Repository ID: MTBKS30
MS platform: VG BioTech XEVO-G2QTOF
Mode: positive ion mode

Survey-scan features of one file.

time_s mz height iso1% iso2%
49 206.886 9.5e2 - -
49 122.924 1.4e3 - -
58 381.081 1.2e3 - -
59 84.043 9.5e1 - -
60 179.048 5.2e2 - -
60 233.054 7.4e1 - -
60 308.094 4.5e2 - -
60 144.012 3.6e1 - -
61 76.022 1.1e2 - -
67 162.023 9.3e1 - -
68 179.048 1.7e2 - -
73 84.043 5.2e1 - -
74 179.046 1.4e2 - -
76 128.107 1.8e2 - -
77 70.065 1.8e2 - -
82 84.043 1.4e2 - -
82 144.009 1.5e2 - -
83 116.015 2.0e2 - -
83 310.088 9.4e1 - -
83 179.048 9.7e2 - -
83 162.021 5.7e2 - -
83 309.088 1.6e2 - -
83 130.049 1.5e2 - -
83 142.032 8.7e1 - -
84 308.092 8.4e2 - -
84 233.060 2.0e2 - -
84 245.058 4.7e1 - -
84 76.019 1.3e2 - -
85 144.013 1.1e2 - -
85 187.056 2.0e1 - -
85 162.024 2.5e2 - -
94 143.124 6.2e1 - -
99 93.069 5.1e1 - -
101 143.127 1.1e2 - -
104 111.079 2.3e2 - -
104 143.128 7.8e1 - -
104 93.068 7.3e1 - -
105 142.122 1.4e3 11 -
105 93.071 9.3e1 - -
112 86.096 4.8e2 - -
112 132.102 1.7e2 - -
120 145.029 5.6e1 - -
132 251.136 9.6e1 - -
132 251.143 1.3e2 - -
133 163.037 4.5e1 - -
133 163.044 1.0e2 - -
136 120.080 3.2e3 12 -
136 166.087 6.6e2 14 -
137 103.054 2.6e2 - -
137 131.049 6.3e1 - -
141 120.074 4.7e1 - -
146 163.038 1.9e2 - -
146 145.029 6.4e1 - -
148 517.131 1.0e2 - -
159 118.037 1.0e2 - -
161 135.044 1.4e3 - -
161 89.038 8.3e2 - -
161 163.039 4.4e3 9 -
161 145.028 2.1e3 7 -
161 117.033 1.0e3 - -
165 117.023 7.9e1 - -
166 107.047 7.7e1 - -
173 304.060 1.6e2 - -
175 775.211 1.6e2 - -
175 305.056 1.2e2 - -
175 303.050 2.7e3 - -
175 612.150 3.8e1 - -
176 465.103 2.3e3 21 -
176 627.157 5.6e2 - -
176 773.216 1.7e3 35 -
176 304.055 6.1e2 - -
177 611.171 1.7e2 61 -
177 628.135 6.1e1 - -
178 628.152 6.3e1 - -
181 85.030 1.0e2 - -
182 450.109 8.6e2 - -
182 759.251 1.2e2 - -
182 433.109 7.3e1 - -
183 449.108 4.3e3 24 4
183 758.216 1.1e3 - -
183 611.161 1.1e3 29 -
183 129.054 1.8e2 - -
183 596.178 1.0e2 - -
183 287.054 4.4e3 18 -
183 757.220 2.4e3 40 -
183 147.067 1.2e2 - -
184 596.167 1.8e2 - -
188 71.050 5.2e1 - -
189 287.055 5.1e3 20 2
189 449.108 4.5e3 17 5
189 757.217 3.8e3 39 10
189 611.160 1.4e3 27 -
189 147.067 6.3e1 - -
189 595.167 3.1e2 - -
189 612.174 2.7e2 - -
189 596.178 1.4e2 - -
190 85.028 8.3e1 - -
190 760.220 5.6e1 - -
190 129.052 1.2e2 - -
192 89.039 2.1e2 - -
193 145.028 7.4e2 - -
193 177.053 5.7e2 - -
211 235.181 1.4e3 - -
212 86.096 9.7e2 10 -
212 236.183 2.6e2 - -
213 236.189 6.4e1 - -
224 933.293 1.4e2 - -
225 933.257 3.0e2 40 -
230 317.074 7.9e1 - -
234 129.053 3.2e2 - -
234 85.027 1.8e2 - -
234 303.050 1.3e4 18 3
234 611.161 2.4e3 28 5
234 465.104 2.0e3 17 -
234 147.064 1.3e2 - -
234 449.100 6.4e1 - -
235 85.031 1.8e2 - -
240 465.098 1.2e2 - -
248 595.168 2.2e2 - -
248 129.053 5.0e1 - -
250 145.046 7.9e1 - -
251 85.027 1.8e2 - -
251 449.107 1.7e3 19 -
251 450.104 3.8e2 - -
251 147.066 1.5e2 - -
252 287.055 1.0e4 19 2
252 595.164 1.6e3 - -
252 129.053 3.4e2 - -
252 71.052 2.3e1 - -
252 596.178 2.6e2 - -
252 85.029 1.7e2 - -
252 597.153 4.5e1 - -
254 433.112 2.6e1 - -
276 591.272 6.6e1 - -
277 590.274 2.1e2 - -
277 265.158 5.7e1 - -
277 609.324 3.5e1 - -
278 609.294 5.2e1 - -
292 211.167 1.3e2 - -
293 193.156 9.5e1 - -
293 135.114 7.7e1 - -
294 175.148 1.1e2 - -
298 810.346 4.1e2 57 -
300 122.023 4.1e1 - -
314 122.026 2.0e2 - -
314 590.273 3.7e2 - -
314 422.203 3.6e2 - -
314 608.295 3.4e2 12 -
314 301.182 1.9e2 - -
314 122.032 1.2e2 - -
315 169.083 1.1e2 - -
316 609.271 3.9e1 - -
318 794.353 2.1e3 51 -
318 145.060 1.8e2 - -
318 796.329 1.1e2 - -
318 776.339 3.4e2 - -
318 778.346 1.5e2 - -
319 145.065 7.1e1 - -
323 719.335 1.3e2 - -
329 592.291 8.2e1 - -
335 125.096 2.3e2 - -
336 169.090 1.6e2 - -
337 109.062 4.2e1 - -
338 123.080 2.6e2 - -
339 123.085 8.0e1 - -
350 531.204 1.7e2 - -
352 549.227 1.0e2 - -
352 265.156 9.1e1 - -
353 169.086 2.1e3 - -
353 567.228 1.7e3 36 13
353 123.079 3.7e2 - -
353 549.208 8.9e1 - -
354 125.095 2.4e2 - -
354 381.135 1.5e2 - -
355 550.222 4.1e1 - -
358 153.088 4.4e1 - -
375 123.080 1.9e2 - -
414 973.530 2.2e3 62 -
414 283.170 1.1e3 - -
414 169.086 7.6e2 - -
414 301.178 3.2e2 - -
414 451.246 2.7e2 - -
414 284.181 9.0e1 - -
414 469.261 1.7e3 37 -
414 263.146 5.6e1 - -
415 975.553 4.1e2 - -
415 937.522 1.0e2 - -
655 267.272 8.0e1 - -
656 267.266 9.6e1 - -
656 95.085 6.2e1 - -
672 225.170 3.9e1 - -
672 224.163 2.0e2 - -
677 224.159 1.6e2 - -
679 124.112 1.4e2 - -
697 149.928 1.6e2 - -
698 108.903 6.0e1 - -
704 147.931 9.7e1 - -
707 106.904 7.9e1 - -
712 95.085 7.7e1 - -
712 338.340 8.7e2 35 -
714 340.344 5.1e1 - -
720 106.905 6.3e1 - -
721 108.903 5.8e1 - -
721 149.929 1.9e2 - -
723 147.930 1.6e2 - -
728 149.931 2.4e2 - -
728 108.903 4.5e1 - -
732 149.932 1.4e2 - -
734 147.931 1.7e2 - -
740 108.903 5.6e1 - -
740 147.928 1.2e2 - -
740 106.905 7.8e1 - -
743 149.927 1.7e2 - -
758 124.114 6.9e1 - -
763 106.905 6.8e1 - -
764 147.929 1.5e2 - -
801 97.967 3.5e1 - -
822 97.969 5.9e1 - -
877 97.965 4.2e1 - -
